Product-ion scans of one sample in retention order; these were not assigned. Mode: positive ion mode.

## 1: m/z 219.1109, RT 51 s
strong (>30%): 217.079 217.105 219.110
medium (5-30%): 134.945 142.083 147.024 176.931 196.922

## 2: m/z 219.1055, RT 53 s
strong (>30%): 136.930 139.039 143.991 154.934 164.106 172.029 176.932 177.906 177.948 194.946 195.941 197.129 198.056 217.106 219.109
medium (5-30%): 160.910 193.066

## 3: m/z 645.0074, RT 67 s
strong (>30%): 209.938 286.932 286.965 289.945 444.797 452.229 457.987 500.794 534.381 550.734 555.040 558.751 560.479 569.165 603.600 606.128 617.734 623.518 642.112 645.001

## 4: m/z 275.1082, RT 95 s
strong (>30%): 275.111
medium (5-30%): 157.095 179.931 188.063 193.012 199.029 210.017 231.088 232.938 232.959 234.950 237.869 238.918 239.130 246.905 259.129

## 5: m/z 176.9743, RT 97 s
strong (>30%): 100.992 113.964 114.029 116.977 119.048 131.002 136.936 144.959 146.960 147.079 150.014 159.942 167.022

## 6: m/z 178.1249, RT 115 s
strong (>30%): 119.049 178.121
medium (5-30%): 91.050 117.933 118.943 146.022 149.015 154.953 160.949 174.131

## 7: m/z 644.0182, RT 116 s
strong (>30%): 644.012
medium (5-30%): 173.060 189.122 254.064 319.811 321.208 322.262 371.161 388.255 459.031 477.179 490.562 491.165 512.095 529.152 529.343 530.127 543.426 543.510 552.735 558.081 559.933 603.027 609.071 615.154 627.962 641.998
weak (<5%): 613.412 617.732

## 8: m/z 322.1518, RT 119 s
strong (>30%): 303.137
medium (5-30%): 74.930 83.085 147.119 153.026 247.878 257.895 261.903 265.253 270.995 274.829 279.119 279.857 286.150 299.062 299.130 304.162 305.144 310.870 319.141

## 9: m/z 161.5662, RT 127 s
strong (>30%): 139.051
medium (5-30%): 104.013 104.034 116.975 117.037 124.987 125.962 137.952 142.036 143.003 145.017 148.055 149.067

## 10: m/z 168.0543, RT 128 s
strong (>30%): 84.957 139.051 168.055
medium (5-30%): 82.017 82.979 90.904 95.023 102.966 114.968 119.000 120.028 125.986 126.043 148.060 155.052 162.009 166.000

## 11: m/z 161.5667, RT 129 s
strong (>30%): 122.042 126.041 139.051 145.016
medium (5-30%): 100.987 113.037 115.958 117.039 118.998 119.024 121.093 133.022 133.950 139.979 143.004 148.054

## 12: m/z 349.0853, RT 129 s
strong (>30%): 349.082
medium (5-30%): 116.968 124.992 177.037 181.037 189.045 203.055 221.072 229.856 233.077 247.038 257.090 265.101 291.069 291.119 293.068 309.886 309.989 330.204 335.371 347.147
weak (<5%): 205.009 215.106 218.993 227.199 249.041 265.955 307.087 309.079 329.011

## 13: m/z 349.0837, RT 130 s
strong (>30%): 349.079
medium (5-30%): 186.932 190.040 196.918 221.065 227.945 247.085 259.117 265.059 267.087 269.874 271.210 291.071 315.128 323.813 347.258
weak (<5%): 195.039 217.029 263.060 328.035 346.952

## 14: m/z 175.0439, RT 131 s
strong (>30%): 175.042
medium (5-30%): 86.962 131.002 132.929 133.030 146.040 151.074
weak (<5%): 132.983

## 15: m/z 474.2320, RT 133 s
strong (>30%): 190.086 474.232
medium (5-30%): 145.065 147.113 161.062 163.072 172.080 175.063 191.087 200.094 210.108 219.005 220.057 236.089 237.093 239.151 292.095 300.085 301.918 342.840 376.871 405.204 406.005 406.756 411.893 415.231 426.012 428.237 429.156 430.231 431.054 445.988 457.207 472.128

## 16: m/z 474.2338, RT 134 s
strong (>30%): 190.088 236.092 474.235
medium (5-30%): 81.069 131.047 162.054 175.062 177.094 191.092 217.097 221.119 272.999 310.181 334.933 358.054 361.024 363.143 379.094 393.205 401.900 428.220 429.905 430.247 435.118 437.447 441.070 441.948 453.797 459.210 466.384 471.172 471.404

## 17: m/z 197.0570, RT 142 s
strong (>30%): 168.054 197.056
medium (5-30%): 91.127 116.985 120.048 120.950 126.026 133.032 139.048 146.036 148.059 150.971 159.045 180.946 186.020
weak (<5%): 114.966 132.036 144.952

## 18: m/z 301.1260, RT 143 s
strong (>30%): 301.128
medium (5-30%): 94.982 99.041 107.049 115.959 135.960 143.128 152.955 155.031 157.119 161.135 176.965 184.097 190.919 191.909 193.051 195.060 207.043 215.065 220.944 255.945 267.123 274.867 278.967 287.031 293.918 298.031
weak (<5%): 283.177

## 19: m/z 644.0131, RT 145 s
strong (>30%): 644.011
medium (5-30%): 124.990 164.122 195.066 222.061 248.933 273.113 312.913 355.980 364.039 365.108 384.093 421.822 426.137 430.963 433.041 435.972 465.957 476.246 483.291 494.380 517.998 536.992 560.289 579.326 591.087 595.682 605.515 609.303 613.694 615.134 627.167 629.950 642.333

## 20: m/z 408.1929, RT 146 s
strong (>30%): 408.190
medium (5-30%): 85.962 88.043 165.925 189.041 243.125 245.155 293.023 319.136 327.067 331.125 339.218 352.877 363.119 363.164 377.356 378.063 383.373 384.901 396.268 404.998 405.188
weak (<5%): 175.010 213.981 262.140 319.201 325.875 328.994 339.928 349.247 352.701 360.972 385.034 406.200

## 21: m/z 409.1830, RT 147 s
strong (>30%): 407.189 409.183
weak (<5%): 231.087 283.035 407.125

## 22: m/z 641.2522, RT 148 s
strong (>30%): 371.227
medium (5-30%): 89.058 133.085 156.008 177.113 271.031 372.230

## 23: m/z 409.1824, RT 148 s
strong (>30%): 407.189 409.183
medium (5-30%): 349.184

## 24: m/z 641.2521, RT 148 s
strong (>30%): 371.228
medium (5-30%): 89.058 133.086 156.012 177.111 271.033 372.232
weak (<5%): 272.035

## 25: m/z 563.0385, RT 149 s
strong (>30%): 293.014
medium (5-30%): 156.010 190.085 271.030 294.017 295.007 311.017
weak (<5%): 92.052 236.095 344.995 481.268 516.280 561.184

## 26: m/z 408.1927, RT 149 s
strong (>30%): 349.183 408.193
medium (5-30%): 350.190

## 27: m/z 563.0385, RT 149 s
strong (>30%): 293.014
medium (5-30%): 190.083 236.093 271.035 295.012 481.262
weak (<5%): 125.061 156.010 175.066 191.095 208.085 241.095 291.084 294.009 344.996 350.073 516.953 519.087 523.086 561.216

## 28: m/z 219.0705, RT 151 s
strong (>30%): 190.067 219.072
medium (5-30%): 95.008 121.061 139.052 146.044 148.061 159.048 161.060 169.050 181.064
weak (<5%): 117.037 123.121 152.058 154.024 161.013 168.056 191.069 203.058

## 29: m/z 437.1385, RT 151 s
strong (>30%): 437.138
medium (5-30%): 221.071 291.114 379.126 381.144
weak (<5%): 115.959 136.920 147.032 159.033 177.044 177.071 177.163 185.024 203.022 203.056 215.060 217.059 248.030 260.136 266.964 280.154 290.943 301.013 303.921 311.165 329.186 335.137 370.184 373.067 392.988 408.070 433.053

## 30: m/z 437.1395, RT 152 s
strong (>30%): 437.140
medium (5-30%): 113.096 143.995 145.023 158.997 163.028 233.067 246.986 260.073 267.130 313.108 379.125 380.097 417.985
weak (<5%): 200.987 240.098 278.988 289.899 291.073 304.991 390.985 416.232 417.199 430.854

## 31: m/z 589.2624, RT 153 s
strong (>30%): 589.260
medium (5-30%): 245.029 370.307 379.727 393.218 407.026 419.231 434.032 437.137 442.041 461.157 465.386 467.960 474.403 481.252 492.983 529.211 532.860 543.213 546.219 555.864 561.101 567.731 571.237 586.932
weak (<5%): 187.905 232.906 265.046 287.953 335.262 456.179 491.103

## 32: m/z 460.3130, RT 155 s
strong (>30%): 415.250 460.310
medium (5-30%): 89.057 133.083 170.122 177.108 182.922 207.094 231.053 235.117 239.127 276.907 294.948 319.162 326.871 349.137 353.214 363.895 374.093 415.206 416.253 417.257 421.180 433.925
weak (<5%): 206.044 219.073 266.172 330.124 373.214 406.889 437.791 439.206

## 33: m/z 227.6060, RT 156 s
strong (>30%): 161.066 205.091
medium (5-30%): 139.052 145.018 161.035 163.028 183.079 189.041 204.964 207.051
weak (<5%): 114.973 126.044 133.082 145.938 146.018 148.060 155.978 163.940 177.043 182.070 184.080 187.942 206.100 207.085 215.054

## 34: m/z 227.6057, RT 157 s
strong (>30%): 145.018 161.066 205.090 207.052
medium (5-30%): 83.943 89.056 114.965 124.992 128.954 139.046 141.957 143.002 145.929 148.060 150.972 159.155 163.029 165.964 171.035 183.080 186.951 187.025 187.962 189.042 196.086 206.044 206.105 208.064 209.135 215.060 225.903

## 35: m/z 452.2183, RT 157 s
strong (>30%): 393.209 452.219
medium (5-30%): 394.212

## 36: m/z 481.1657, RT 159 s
strong (>30%): 479.246 481.161
medium (5-30%): 175.072 246.072 252.100 279.111 292.957 299.138 309.036 317.133 345.109 348.998 359.175 365.916 392.019 393.036 409.808 420.098 423.143
weak (<5%): 237.895 270.076 297.078 328.840 401.167 410.851 424.149 428.030 459.150

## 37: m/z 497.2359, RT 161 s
strong (>30%): 495.240 497.237
weak (<5%): 393.212 407.192 451.215

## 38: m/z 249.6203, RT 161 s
strong (>30%): 161.068 189.045 205.091 207.053 227.104 233.072
medium (5-30%): 89.058 100.985 107.085 139.055 145.018 152.058 163.029 174.074 181.028 183.080 193.068 196.085 208.060 218.103
weak (<5%): 147.111 163.064 177.042 215.057

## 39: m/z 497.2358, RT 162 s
strong (>30%): 495.241 497.236

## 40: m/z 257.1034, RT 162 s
strong (>30%): 147.035 182.060 249.040 257.104
medium (5-30%): 89.059 97.100 125.027 133.083 138.033 160.049 161.066 179.000 183.058 183.077 202.008 203.998 204.072 205.017 210.899 223.029 229.918 231.027 233.031 234.939 247.031 254.123
weak (<5%): 116.961 157.980 195.012 203.761 204.053 212.919 241.001

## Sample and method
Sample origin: Homo sapiens
Instrument: maXis impact HD
Preparation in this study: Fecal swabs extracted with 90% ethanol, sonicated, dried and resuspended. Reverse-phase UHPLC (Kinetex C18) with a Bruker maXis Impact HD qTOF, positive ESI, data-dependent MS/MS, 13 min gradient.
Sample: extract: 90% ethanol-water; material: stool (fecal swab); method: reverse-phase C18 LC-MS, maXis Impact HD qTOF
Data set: American Gut Phase 1 - Metabolomics
Accession: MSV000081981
